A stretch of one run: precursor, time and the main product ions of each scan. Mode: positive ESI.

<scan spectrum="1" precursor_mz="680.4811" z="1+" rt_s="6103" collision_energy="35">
<mz>362.228 429.931 511.445 512.437 541.924 548.496 560.560 620.172 661.803 662.410 663.014</mz>
<RelativeIntensity>752 947 2620 401 1135 437 555 360 1104 10000 432</RelativeIntensity>
</scan>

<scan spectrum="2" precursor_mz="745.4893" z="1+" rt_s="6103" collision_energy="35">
<mz>238.842 346.293 444.741 470.821 510.290 518.534 553.421 566.950 581.790 583.547 584.531 596.707 688.297 692.150 705.701 727.342 728.596</mz>
<RelativeIntensity>421 355 464 345 418 493 445 401 315 1400 10000 370 1116 331 623 714 1159</RelativeIntensity>
</scan>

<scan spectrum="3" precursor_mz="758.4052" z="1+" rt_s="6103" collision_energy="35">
<mz>757.491 758.439</mz>
<RelativeIntensity>10000 2252</RelativeIntensity>
</scan>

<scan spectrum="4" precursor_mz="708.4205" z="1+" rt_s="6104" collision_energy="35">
<mz>207.090 219.044 221.121 235.055 251.066 263.006 264.981 278.969 295.094 307.143 309.085 323.081 338.913 351.032 367.073 394.719 411.032 607.392 663.414</mz>
<RelativeIntensity>1343 2393 2529 2263 3669 3406 601 962 444 737 548 856 427 629 993 411 479 1769 10000</RelativeIntensity>
</scan>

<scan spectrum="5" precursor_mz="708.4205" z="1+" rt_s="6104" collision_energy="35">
<mz>207.029 218.985 221.167 234.935 251.004 252.073 261.129 263.028 263.987 265.059 278.916 294.846 306.999 309.112 323.009 338.895 350.991 367.114 411.076 600.867 607.317 663.296</mz>
<RelativeIntensity>3853 4736 3157 5601 10000 767 613 7549 622 1470 3870 1815 1401 1229 4429 928 1094 2935 1098 1593 1418 7959</RelativeIntensity>
</scan>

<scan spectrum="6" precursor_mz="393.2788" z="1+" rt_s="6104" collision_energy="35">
<mz>142.815 157.084 161.116 169.064 195.193 197.254 205.208 211.200 221.254 227.007 235.020 249.106 254.991 265.176 276.944 301.182 305.188 307.291 349.222 351.135 362.390 375.347</mz>
<RelativeIntensity>1001 2130 1465 1771 1429 3530 1185 1503 2032 1002 1000 1263 994 2102 1663 1360 4336 1296 1761 2371 1305 10000</RelativeIntensity>
</scan>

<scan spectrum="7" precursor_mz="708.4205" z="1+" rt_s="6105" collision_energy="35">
<mz>208.825 221.167 223.066 236.028 251.154 252.143 252.985 263.036 263.918 265.069 307.151 308.800 323.763 366.777 367.966 396.477 561.185 576.376 664.582 691.852 692.623 693.905</mz>
<RelativeIntensity>3088 4939 6953 5420 10000 9741 7202 3027 5571 7876 4653 2905 3372 5059 4512 3130 3008 3364 5586 4810 6177 4766</RelativeIntensity>
</scan>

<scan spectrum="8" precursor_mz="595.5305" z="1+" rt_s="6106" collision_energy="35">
<mz>174.208 179.188 191.138 268.223 339.338 357.325 397.472 423.404 449.177 461.283 497.218 507.455 520.921 525.630 535.312 536.415 537.336 547.941 559.509 563.286 564.624 577.433</mz>
<RelativeIntensity>489 615 518 526 2837 854 876 523 1990 942 650 2874 1030 488 1730 1874 7417 715 490 10000 641 5220</RelativeIntensity>
</scan>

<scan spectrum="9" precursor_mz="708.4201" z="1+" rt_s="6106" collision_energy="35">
<mz>207.080 219.044 220.184 221.084 234.918 237.058 251.034 252.051 263.046 264.054 264.987 278.907 294.853 307.006 309.045 322.893 339.173 350.942 367.088 410.879 600.921 663.349</mz>
<RelativeIntensity>2920 3940 779 2869 5669 862 10000 989 6963 608 1271 2830 1537 1814 695 3882 626 1259 2585 919 1099 4619</RelativeIntensity>
</scan>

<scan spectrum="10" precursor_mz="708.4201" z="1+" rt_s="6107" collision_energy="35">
<mz>207.004 208.103 218.961 220.039 221.112 222.135 223.196 234.896 236.014 251.007 252.077 252.965 262.976 264.005 265.004 278.987 322.966 323.904 351.863 367.089 602.042 664.378</mz>
<RelativeIntensity>3840 2406 4756 3586 5312 2839 2152 8203 3230 10000 6821 2074 7349 6191 4070 3987 5474 2157 2102 2759 2153 2991</RelativeIntensity>
</scan>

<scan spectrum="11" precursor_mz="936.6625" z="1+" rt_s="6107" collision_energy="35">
<mz>299.281 535.518 593.846 661.687 743.528 764.863 918.813</mz>
<RelativeIntensity>3025 3027 3252 7734 2566 2800 10000</RelativeIntensity>
</scan>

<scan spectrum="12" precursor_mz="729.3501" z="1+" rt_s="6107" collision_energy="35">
<mz>209.120 337.238 338.087 415.329 419.198 459.237 467.299 509.566 517.309 521.337 531.642 559.725 599.421 655.633 669.566 670.433 671.561 674.447 675.231 692.951 710.764 711.573</mz>
<RelativeIntensity>2446 1523 1814 1300 1691 1791 2278 1869 1481 2808 5098 1342 10000 1830 1989 3538 2520 2861 1343 1442 8623 3418</RelativeIntensity>
</scan>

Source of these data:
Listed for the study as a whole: Petroselinum crispum, blank sample
Mass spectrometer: LTQ-FT (Thermo Fisher Scientific)
Run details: treatment: greenhouse grown, 34S labeled; tissue: shoot; cultivar: Paramount
Data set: LC-MS analysis of parsley
Accession: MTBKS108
